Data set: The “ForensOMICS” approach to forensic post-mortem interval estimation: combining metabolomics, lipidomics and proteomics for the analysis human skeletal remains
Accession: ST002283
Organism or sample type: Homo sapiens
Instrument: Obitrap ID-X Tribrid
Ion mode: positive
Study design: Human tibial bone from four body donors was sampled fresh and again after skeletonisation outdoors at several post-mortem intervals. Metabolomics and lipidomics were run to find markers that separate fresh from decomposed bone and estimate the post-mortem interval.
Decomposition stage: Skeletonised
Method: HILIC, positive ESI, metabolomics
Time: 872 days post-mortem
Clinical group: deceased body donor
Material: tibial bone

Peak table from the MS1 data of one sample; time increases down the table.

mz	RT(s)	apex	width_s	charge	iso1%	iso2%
705.5122	265	4.2e4	11	-	-	-
200.1024	267	7.2e4	8	-	-	-
296.0427	267	7.1e4	5	-	-	-
126.0545	268	5.2e5	10	-	-	-
222.0842	268	3.5e5	6	1	16	-
687.9318	268	2.3e5	2	-	-	-
483.3754	268	2.3e5	2	1	18	-
814.5732	268	2.2e5	2	-	-	-
578.0768	268	1.9e5	24	-	-	-
665.9190	268	1.8e5	6	-	-	-
602.4409	268	1.8e5	3	-	-	-
876.6587	268	1.7e5	2	-	-	-
622.1031	268	1.6e5	2	3	64	-
880.1109	268	1.5e5	2	-	-	-
479.3079	268	1.5e5	3	3	58	-
593.0867	268	1.3e5	2	-	-	-
861.6667	268	1.3e5	2	-	-	-
902.1239	268	1.2e5	2	-	-	-
797.9970	268	1.2e5	3	-	-	-
528.4046	268	1.2e5	20	-	-	-
597.7497	268	9.8e4	5	-	-	-
577.8667	268	9.8e4	10	-	-	-
524.7067	268	9.7e4	2	-	-	-
651.4541	268	9.0e4	5	-	-	-
494.3173	268	8.9e4	2	-	-	-
612.4241	268	8.6e4	3	-	-	-
690.9946	268	8.4e4	2	-	-	-
863.5340	268	8.3e4	5	1	51	-
710.4462	268	8.2e4	8	-	-	-
625.7266	268	7.9e4	2	-	-	-
183.0758	268	7.8e4	8	-	-	-
533.8409	268	7.7e4	6	-	-	-
598.4186	268	7.6e4	2	-	-	-
820.5082	268	6.2e4	8	-	-	-
519.0408	268	6.2e4	2	-	-	-
527.4329	268	5.9e4	9	-	-	-
464.6329	268	5.4e4	9	-	-	-
401.7629	268	5.3e4	5	-	-	-
467.8019	268	5.2e4	6	-	-	-
521.7706	268	5.0e4	4	-	-	-
580.9297	268	4.9e4	15	-	-	-
453.4154	268	4.5e4	22	-	-	-
130.1626	268	4.4e4	8	-	-	-
128.0814	268	4.4e4	5	-	-	-
423.7760	268	4.4e4	9	-	-	-
268.1534	268	4.4e4	3	-	-	-
307.1367	268	4.3e4	5	-	-	-
293.1212	271	1.9e5	6	1	13	-
254.1127	271	1.1e5	6	-	-	-
271.1393	271	1.1e5	6	-	-	-
197.0915	271	5.1e4	8	-	-	-
255.1808	272	6.1e4	7	-	-	-
174.1483	273	2.3e5	6	-	-	-
539.3826	273	1.1e5	7	3	56	-
203.1384	273	1.1e5	6	-	-	-
182.0894	273	7.9e4	5	-	-	-
946.1503	273	6.7e4	2	-	-	-
713.0078	273	6.7e4	14	-	-	-
146.0919	273	6.5e4	5	-	-	-
600.3810	273	5.9e4	5	-	-	-
844.5840	273	5.7e4	9	-	-	-
143.0810	273	5.0e4	6	-	-	-
181.1442	273	4.9e4	4	-	-	-
156.1378	273	4.9e4	7	-	-	-
160.1075	273	4.3e4	5	-	-	-
196.0963	273	4.2e4	8	-	-	-
329.1810	274	5.2e4	6	-	-	-
195.1598	275	6.4e4	7	-	-	-
114.1022	275	4.5e4	4	-	-	-
216.1588	276	1.3e5	7	-	-	-
778.5446	276	1.2e5	3	-	-	-
583.0740	276	9.8e4	6	-	-	-
598.0839	276	8.8e4	5	-	-	-
195.1122	276	6.7e4	7	-	-	-
569.0674	276	6.0e4	3	-	-	-
710.4928	276	4.5e4	9	-	-	-
859.1012	276	4.3e4	8	-	-	-
249.1226	276	5.2e4	9	-	-	-
326.3772	277	2.9e5	12	1	29	-
799.5548	277	2.6e5	2	-	-	-
778.0437	277	2.5e5	9	-	-	-
734.5193	277	2.1e5	15	-	-	-
173.4592	277	1.7e5	4	-	-	-
482.4041	277	1.7e5	12	1	30	-
753.4694	277	1.5e5	22	-	-	-
920.6849	277	1.3e5	6	-	-	-
524.3727	277	1.3e5	4	-	-	-
305.1562	277	1.1e5	2	-	-	-
841.5211	277	9.7e4	3	-	-	-
848.5139	277	7.2e4	4	-	-	-
729.5898	277	6.7e4	14	-	-	-
760.4617	277	6.7e4	4	-	-	-
665.7947	277	6.6e4	5	-	-	-
789.6108	277	5.8e4	7	-	-	-
397.2075	277	5.6e4	11	-	-	-
600.4665	277	5.5e4	9	-	-	-
284.2059	277	5.5e4	3	-	-	-
339.1656	277	4.9e4	13	-	-	-
400.2184	277	4.7e4	11	-	-	-
372.2586	277	4.6e4	6	-	-	-
